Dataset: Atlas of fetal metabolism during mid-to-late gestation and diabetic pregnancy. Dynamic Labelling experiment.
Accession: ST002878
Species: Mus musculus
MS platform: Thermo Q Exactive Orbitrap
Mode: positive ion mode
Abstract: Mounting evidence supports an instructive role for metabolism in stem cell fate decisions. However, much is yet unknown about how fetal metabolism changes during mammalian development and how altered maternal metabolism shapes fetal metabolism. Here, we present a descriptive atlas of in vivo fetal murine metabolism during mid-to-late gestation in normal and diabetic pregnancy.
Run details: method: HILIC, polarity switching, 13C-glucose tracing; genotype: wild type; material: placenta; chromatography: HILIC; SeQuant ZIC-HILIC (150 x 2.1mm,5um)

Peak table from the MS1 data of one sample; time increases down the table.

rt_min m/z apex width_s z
7.77 273.0735 1.8e4 19 -
7.77 361.1709 1.7e4 16 -
7.77 214.0708 1.4e4 22 -
7.77 499.1613 1.4e4 16 -
7.77 452.0627 1.2e4 13 -
7.77 212.1271 1.1e4 22 -
7.77 248.1123 1.1e4 16 -
7.77 196.0804 9.1e3 26 -
7.82 101.0600 1.2e5 16 -
7.82 100.0760 9.6e4 23 -
7.82 212.1047 9.1e4 32 -
7.82 88.0398 7.0e4 19 -
7.82 249.1441 5.8e4 16 -
7.82 559.1764 4.1e4 19 -
7.82 190.0254 3.2e4 13 -
7.82 112.0508 3.0e4 19 -
7.82 213.1230 3.0e4 19 -
7.82 344.0650 2.9e4 13 -
7.82 370.0708 2.8e4 23 -
7.82 231.1336 2.5e4 19 -
7.82 657.1383 1.9e4 13 -
7.82 190.0141 1.9e4 19 -
7.82 139.0501 1.5e4 207 -
7.82 521.1427 1.1e4 19 -
7.82 80.0500 9.5e3 39 -
7.82 130.1228 9.0e3 39 -
7.87 227.1134 8.9e4 16 -
7.87 473.1602 6.4e4 13 -
7.87 172.0602 6.2e4 16 -
7.87 363.1356 5.9e4 13 -
7.87 154.0443 5.7e4 16 -
7.87 332.0378 5.2e4 26 -
7.87 212.0534 4.1e4 16 -
7.87 150.0757 3.8e4 16 -
7.87 203.1135 3.4e4 13 -
7.87 116.1071 3.0e4 19 -
7.87 245.1127 2.7e4 22 -
7.87 212.1114 2.3e4 29 -
7.87 198.0888 2.2e4 16 -
7.87 112.1091 2.1e4 23 -
7.87 276.1184 1.6e4 13 -
7.87 326.0300 1.4e4 19 -
7.87 338.1814 1.3e4 13 -
7.87 280.0962 1.2e4 29 -
7.87 195.1226 1.1e4 32 -
7.92 198.0523 1.1e5 13 -
7.92 427.1497 7.0e4 16 -
7.92 435.1268 6.4e4 13 -
7.92 148.0654 5.7e4 13 -
7.92 503.1293 4.8e4 13 -
7.92 175.0711 3.9e4 19 -
7.92 148.0522 3.5e4 16 -
7.92 525.1111 3.4e4 13 -
7.92 85.0289 2.9e4 19 -
7.92 331.1103 2.6e4 19 -
7.92 105.0655 2.2e4 19 -
7.92 448.1202 1.6e4 13 -
7.92 118.0682 1.5e4 16 -
7.92 269.1142 1.5e4 13 -
7.92 173.0207 1.3e4 13 -
7.98 119.0583 8.5e4 13 -
7.98 152.0736 8.1e4 19 -
7.98 265.1387 7.3e4 13 -
7.98 471.1026 7.3e4 13 -
7.98 260.0265 7.2e4 13 -
7.98 175.1076 6.7e4 16 -
7.98 195.0025 5.6e4 9 -
7.98 149.0576 5.5e4 13 -
7.98 131.0338 5.2e4 19 -
7.98 460.1929 3.9e4 13 -
7.98 189.0979 3.7e4 13 -
7.98 100.0508 2.3e4 13 -
7.98 252.1072 2.3e4 16 -
7.98 153.0770 2.1e4 13 -
7.98 546.2013 2.1e4 44 -
7.98 98.9841 2.0e4 19 -
7.98 131.0468 1.9e4 13 -
7.98 196.0602 1.3e4 19 -
7.98 226.1798 9.6e3 32 -
8.03 249.1075 1.1e5 16 -
8.03 315.0792 8.1e4 29 -
8.03 156.9635 6.7e4 16 -
8.03 171.0763 6.6e4 22 -
8.03 170.0422 6.3e4 16 -
8.03 246.1557 5.6e4 22 -
8.03 164.0914 4.1e4 16 -
8.03 306.1288 2.4e4 19 -
8.03 576.1911 2.1e4 29 -
8.03 172.0715 2.1e4 16 -
8.03 146.0811 2.0e4 87 -
8.08 115.0868 1.1e5 13 -
8.08 114.0551 7.6e4 16 -
8.08 86.0969 5.8e4 13 -
8.08 214.0584 4.7e4 13 -
8.08 133.0971 4.1e4 16 -
8.08 190.1072 3.6e4 230 -
8.08 276.1659 3.5e4 25 -
8.08 162.0862 3.1e4 13 -
8.08 425.0433 3.0e4 16 -
8.08 130.0975 2.8e4 16 -
8.08 387.1895 2.3e4 13 -
8.08 141.0657 2.2e4 25 -
8.08 257.1489 1.9e4 451 -
8.08 160.0734 1.8e4 13 -
8.08 161.1283 1.3e4 41 -
8.08 111.0443 7.5e3 29 -
8.14 340.0277 9.9e4 25 -
8.14 88.1125 8.6e4 13 -
8.14 412.1122 7.5e4 13 -
8.14 184.0576 3.5e4 22 -
8.14 193.1333 3.4e4 457 -
8.14 246.0790 2.1e4 19 -
8.14 106.0865 2.0e4 133 -
8.14 195.0876 1.7e4 107 -
8.14 118.0886 1.5e4 28 -
8.14 156.1018 1.0e4 68 -
8.14 253.1085 1.0e4 82 -
8.19 389.1202 1.0e5 13 -
8.19 284.0318 8.7e4 22 -
8.19 146.9817 6.9e4 19 -
8.19 361.0736 6.8e4 13 -
8.19 541.1863 4.1e4 13 -
8.19 417.1418 3.9e4 16 -
8.19 548.1702 3.2e4 16 -
8.19 137.0548 2.8e4 13 -
8.19 473.1370 2.3e4 16 -
8.19 205.0549 2.3e4 13 -
8.19 145.0494 2.2e4 29 -
8.19 220.0190 2.0e4 13 -
8.19 234.1846 1.9e4 521 -
8.19 187.1074 1.3e4 64 -
8.19 71.0724 1.3e4 13 -
8.19 306.0923 1.3e4 25 -
8.19 271.1431 1.2e4 45 -
8.19 371.0231 1.2e4 153 -
8.19 100.0397 1.0e4 77 -
8.19 143.0814 8.4e3 62 -
8.24 252.0636 1.0e5 16 -
8.24 178.0085 9.1e4 19 -
8.24 198.0368 8.7e4 19 -
8.24 203.0479 7.6e4 19 -
8.24 374.0950 7.1e4 16 -
8.24 360.1492 6.8e4 22 -
8.24 384.1141 6.4e4 13 -
8.24 263.0492 6.4e4 19 -
8.24 298.0963 6.3e4 19 -
8.24 74.0242 6.3e4 16 -
8.24 504.1788 5.4e4 16 -
8.24 89.0431 4.6e4 16 -
8.24 186.1234 4.4e4 164 -
8.24 184.0475 4.4e4 19 -
8.24 280.2632 4.2e4 39 -
8.24 285.1188 3.9e4 22 -
8.24 325.1121 3.8e4 19 -
8.24 228.0368 3.7e4 26 -
8.24 351.2120 3.2e4 13 -
8.24 184.0549 3.1e4 9 -
8.24 98.0604 3.1e4 19 -
8.24 248.1599 2.6e4 22 -
8.24 482.1962 2.6e4 13 -
8.24 161.0919 2.4e4 16 -
8.24 184.0962 2.4e4 25 -
8.24 381.0784 2.1e4 29 -
8.24 90.0464 1.8e4 13 -
8.24 184.0374 1.8e4 22 -
8.24 125.0710 1.5e4 117 -
8.24 241.0788 1.4e4 13 -
8.24 342.1389 1.4e4 26 -
8.24 153.0909 1.3e4 90 -
8.24 98.9812 1.2e4 16 -
8.24 114.1278 1.1e4 19 -
8.24 237.1954 1.1e4 610 -
8.24 96.0893 9.9e3 185 -
8.24 401.2465 9.5e3 110 -
8.30 204.0863 8.8e4 19 -
8.30 113.0001 8.5e4 19 -
8.30 238.0916 8.1e4 16 -
8.30 144.9820 6.7e4 373 -
8.30 480.0998 6.2e4 13 -
8.30 219.0973 5.7e4 19 -
8.30 271.0351 3.4e4 19 -
8.30 502.0814 3.3e4 13 -
8.30 184.0447 3.0e4 19 -
8.30 134.0811 2.7e4 25 -
8.30 457.1674 2.7e4 13 -
8.30 184.0995 2.4e4 19 -
8.30 157.0606 1.9e4 19 -
8.30 186.2215 1.6e4 97 -
8.30 139.1229 1.0e4 81 -
8.30 81.0704 7.7e3 26 -
8.35 450.1571 6.2e4 13 -
8.35 324.0448 5.1e4 12 -
8.35 148.0715 4.3e4 12 -
8.35 271.1030 4.3e4 19 -
8.35 319.0158 4.3e4 12 -
8.35 193.0943 3.4e4 39 -
8.35 428.1757 2.4e4 13 -
8.35 178.0709 1.6e4 12 -
8.35 337.0697 1.1e4 13 -
8.35 163.0752 7.4e3 26 -
